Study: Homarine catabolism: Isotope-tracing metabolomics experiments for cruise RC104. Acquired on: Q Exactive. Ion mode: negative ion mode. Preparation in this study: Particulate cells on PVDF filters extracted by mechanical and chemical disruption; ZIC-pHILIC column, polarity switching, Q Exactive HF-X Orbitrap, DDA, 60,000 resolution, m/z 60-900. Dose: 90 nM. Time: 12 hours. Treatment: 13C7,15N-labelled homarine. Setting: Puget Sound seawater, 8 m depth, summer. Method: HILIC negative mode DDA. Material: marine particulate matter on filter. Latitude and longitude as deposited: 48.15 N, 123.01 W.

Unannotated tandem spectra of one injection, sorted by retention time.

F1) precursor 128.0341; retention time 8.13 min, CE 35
# main peaks
128.0342
# other peaks
82.0285, 84.0443, 79.9560, 107.9237, 58.0081

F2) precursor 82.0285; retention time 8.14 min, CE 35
# main peaks
82.0286
# other peaks
65.9973, 64.0180, 66.0086, 66.9318, 60.9578

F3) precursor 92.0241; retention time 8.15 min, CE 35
# main peaks
65.0133, 92.0242
# other peaks
50.0024

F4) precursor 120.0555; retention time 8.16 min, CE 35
# main peaks
120.0557
# other peaks
61.9872, 65.0133, 79.0290, 103.9192, 65.9974, 67.0883, 106.0403, 55.9684, 56.9170

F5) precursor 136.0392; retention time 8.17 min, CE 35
# main peaks
61.9871, 136.0392, 118.0400, 65.9973, 67.0289, 96.0315, 63.9612, 70.0414, 66.0085, 73.1064, 70.0866, 79.8905, 59.0187, 67.9022, 54.0116

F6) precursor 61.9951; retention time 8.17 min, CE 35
# main peaks
61.9871, 61.9951

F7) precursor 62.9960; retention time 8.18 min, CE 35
# main peaks
62.9961
# other peaks
60.9919

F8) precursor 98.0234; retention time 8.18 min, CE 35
# main peaks
98.0236
# other peaks
64.0433, 62.9189

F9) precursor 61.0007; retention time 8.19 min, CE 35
# main peaks
60.9919

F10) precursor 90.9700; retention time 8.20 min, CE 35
# main peaks
90.9702, 74.9896, 50.0024
# other peaks
64.0181, 75.9610, 59.9661, 65.0134, 80.0902, 80.0876

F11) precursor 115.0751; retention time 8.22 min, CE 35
# main peaks
115.0753, 73.0393
# other peaks
97.0283, 59.0126, 71.0490, 71.0125, 79.9624, 91.8855, 97.0389, 56.0172

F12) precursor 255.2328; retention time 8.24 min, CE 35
# main peaks
255.2328
# other peaks
150.0162

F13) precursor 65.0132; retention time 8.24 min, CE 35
# main peaks
65.0133
# other peaks
55.0602

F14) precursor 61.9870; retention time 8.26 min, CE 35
# main peaks
61.9871, 61.9951

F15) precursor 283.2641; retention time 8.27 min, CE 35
# main peaks
283.2643
# other peaks
61.9871, 221.1687

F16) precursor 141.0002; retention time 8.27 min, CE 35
# main peaks
74.9926, 63.9612, 141.0005, 99.0554
# other peaks
126.0245, 73.0433, 85.9793

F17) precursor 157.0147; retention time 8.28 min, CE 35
# main peaks
90.9701, 157.0152, 93.0527, 130.0400
# other peaks
92.0494, 115.0290, 65.0133, 74.9926, 79.9799, 134.9719, 78.9720, 89.0133, 91.0290, 134.9603

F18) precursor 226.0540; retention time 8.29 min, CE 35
# main peaks
57.0334, 156.0116, 226.0541, 141.0006, 61.9872, 124.9903
# other peaks
125.8990, 63.9612, 92.0494, 186.0168, 213.9336, 64.9692, 66.9825, 183.9350, 171.9872

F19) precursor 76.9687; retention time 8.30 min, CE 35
# main peaks
76.9688
# other peaks
59.9661, 59.9841

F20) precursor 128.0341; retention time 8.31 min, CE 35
# main peaks
128.0343
# other peaks
82.0286, 79.9561, 123.8953, 82.0842

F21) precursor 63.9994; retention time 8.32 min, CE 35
# main peaks
63.9995
# other peaks
57.0705

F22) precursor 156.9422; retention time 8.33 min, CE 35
# main peaks
90.9701, 93.0527
# other peaks
130.0400, 156.9425, 92.0493, 74.9926, 79.9800, 78.9721, 65.0133, 115.0291, 89.0133, 91.0289, 134.9604

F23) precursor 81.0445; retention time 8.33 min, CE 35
# main peaks
81.0446, 65.0133
# other peaks
64.0180, 64.0227

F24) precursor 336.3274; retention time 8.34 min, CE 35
# main peaks
336.3275, 124.9904, 166.0534, 274.8813
# other peaks
269.7752, 87.0270, 196.8861, 58.0287

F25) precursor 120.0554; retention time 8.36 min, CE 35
# main peaks
120.0556
# other peaks
61.9872, 79.0290, 65.9972, 66.8979, 65.0133, 72.8756, 58.9608

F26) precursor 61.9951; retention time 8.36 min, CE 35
# main peaks
61.9872, 61.9951

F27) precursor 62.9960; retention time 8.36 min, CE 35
# main peaks
62.9961
# other peaks
60.9919

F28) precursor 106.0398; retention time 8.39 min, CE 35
# main peaks
106.0399, 65.0133
# other peaks
64.0181, 59.9953, 103.9191, 50.0062, 76.9522, 64.9616, 66.9314, 57.0801, 64.9928

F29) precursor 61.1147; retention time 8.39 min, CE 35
# main peaks
60.9919

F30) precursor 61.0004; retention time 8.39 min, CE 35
# main peaks
60.9919

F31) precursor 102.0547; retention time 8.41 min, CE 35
# main peaks
102.0549, 61.9871, 73.0283
# other peaks
88.9034, 69.9228, 72.9538

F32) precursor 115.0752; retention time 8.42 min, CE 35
# main peaks
115.0753, 73.0395
# other peaks
71.0490, 74.9927, 71.0127, 59.0126, 65.0133, 69.8877

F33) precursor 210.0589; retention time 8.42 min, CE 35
# main peaks
210.0590, 124.9903, 141.0006, 156.0117, 64.9691, 164.0023, 61.9872, 63.9613
# other peaks
183.0670, 92.0494, 179.9972, 94.9797, 79.9561, 156.0560, 103.9189, 106.9934, 106.9974, 73.0234, 112.8529, 73.0212, 137.8826, 135.8698

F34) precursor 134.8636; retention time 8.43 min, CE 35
# main peaks
134.8643
# other peaks
92.0244, 94.9796, 65.0132, 107.0491, 106.9068, 116.0026

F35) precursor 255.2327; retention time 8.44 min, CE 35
# main peaks
255.2328
# other peaks
219.0689

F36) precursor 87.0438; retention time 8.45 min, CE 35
# main peaks
87.0440
# other peaks
64.0944, 73.0940, 73.1040

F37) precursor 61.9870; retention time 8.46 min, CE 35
# main peaks
61.9872, 61.9951

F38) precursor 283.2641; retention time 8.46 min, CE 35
# main peaks
283.2644
# other peaks
61.9872, 218.6926

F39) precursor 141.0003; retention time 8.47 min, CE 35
# main peaks
74.9926, 63.9612, 141.0008
# other peaks
73.1011, 122.9742, 114.0087, 136.0664, 91.9628, 72.9712

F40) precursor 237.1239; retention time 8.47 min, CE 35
# main peaks
237.1242
# other peaks
193.1337, 61.9871, 136.8617, 196.9198, 138.8592, 134.8645, 70.8958, 130.9237, 66.9855, 122.9747, 63.0391

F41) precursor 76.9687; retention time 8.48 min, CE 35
# main peaks
76.9688
# other peaks
59.9841, 59.9661

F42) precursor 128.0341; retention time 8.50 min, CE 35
# main peaks
128.0343
# other peaks
82.0286, 79.9559, 84.0443, 93.9117

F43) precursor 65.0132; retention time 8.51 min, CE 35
# main peaks
65.0133
# other peaks
64.0055, 64.9691, 64.9786

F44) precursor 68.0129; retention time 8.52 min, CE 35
# main peaks
68.0130, 50.0024
# other peaks
65.9973, 59.6447, 54.9975, 64.3250, 58.9283, 61.4998, 53.0842

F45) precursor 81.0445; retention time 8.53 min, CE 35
# main peaks
81.0446, 65.0133
# other peaks
64.0181, 54.8996

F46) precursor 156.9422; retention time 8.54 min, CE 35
# main peaks
90.9702, 93.0527
# other peaks
156.9425, 130.0400, 92.0494, 74.9926, 79.9800, 65.0133, 78.9723, 115.0292, 134.9722

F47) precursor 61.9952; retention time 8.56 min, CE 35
# main peaks
61.9872, 61.9952

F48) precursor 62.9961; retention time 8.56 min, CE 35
# main peaks
62.9961

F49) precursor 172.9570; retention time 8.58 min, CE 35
# main peaks
154.9465, 172.9572, 90.9702
# other peaks
132.0558, 94.9794, 155.9462, 76.9689, 91.0289, 146.0353, 119.0241, 65.0134, 146.0716, 67.0290

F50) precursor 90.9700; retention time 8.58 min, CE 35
# main peaks
90.9702, 74.9896, 50.0024
# other peaks
75.9609, 59.9661, 64.0181, 65.0132

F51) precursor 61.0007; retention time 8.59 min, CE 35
# main peaks
60.9919

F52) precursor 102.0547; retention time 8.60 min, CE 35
# main peaks
102.0549, 73.0283, 61.9872
# other peaks
54.0069

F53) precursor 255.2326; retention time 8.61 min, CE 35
# main peaks
255.2329
# other peaks
220.1076

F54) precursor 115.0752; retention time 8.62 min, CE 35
# main peaks
115.0754, 73.0395, 71.0489, 71.0126
# other peaks
59.0126, 74.9926, 65.0742, 58.0855

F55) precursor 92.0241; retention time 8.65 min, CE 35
# main peaks
65.0133, 92.0242
# other peaks
50.0024, 75.9892, 69.8836, 52.9230

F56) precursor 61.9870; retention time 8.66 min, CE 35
# main peaks
61.9871, 61.9951

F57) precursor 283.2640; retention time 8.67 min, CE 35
# main peaks
283.2643
# other peaks
61.9872, 223.9415

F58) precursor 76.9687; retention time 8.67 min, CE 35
# main peaks
76.9688
# other peaks
59.9661, 59.9841

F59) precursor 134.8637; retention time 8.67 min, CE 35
# main peaks
134.8643
# other peaks
93.0447, 66.9967, 73.0185

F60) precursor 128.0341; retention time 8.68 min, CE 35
# main peaks
128.0343
# other peaks
79.9561, 84.0443, 110.9914

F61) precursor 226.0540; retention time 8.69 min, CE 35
# main peaks
156.0116, 57.0334, 226.0541, 61.9872, 141.0006
# other peaks
92.0494, 125.8988, 222.1190, 166.0537, 76.0225, 224.0755, 63.9613, 64.9690

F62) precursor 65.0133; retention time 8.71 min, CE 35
# main peaks
65.0133
# other peaks
64.0055, 64.9691, 64.9885, 64.9785, 63.9612

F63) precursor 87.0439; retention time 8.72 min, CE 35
# main peaks
87.0439
# other peaks
72.9609, 72.9523, 69.9285
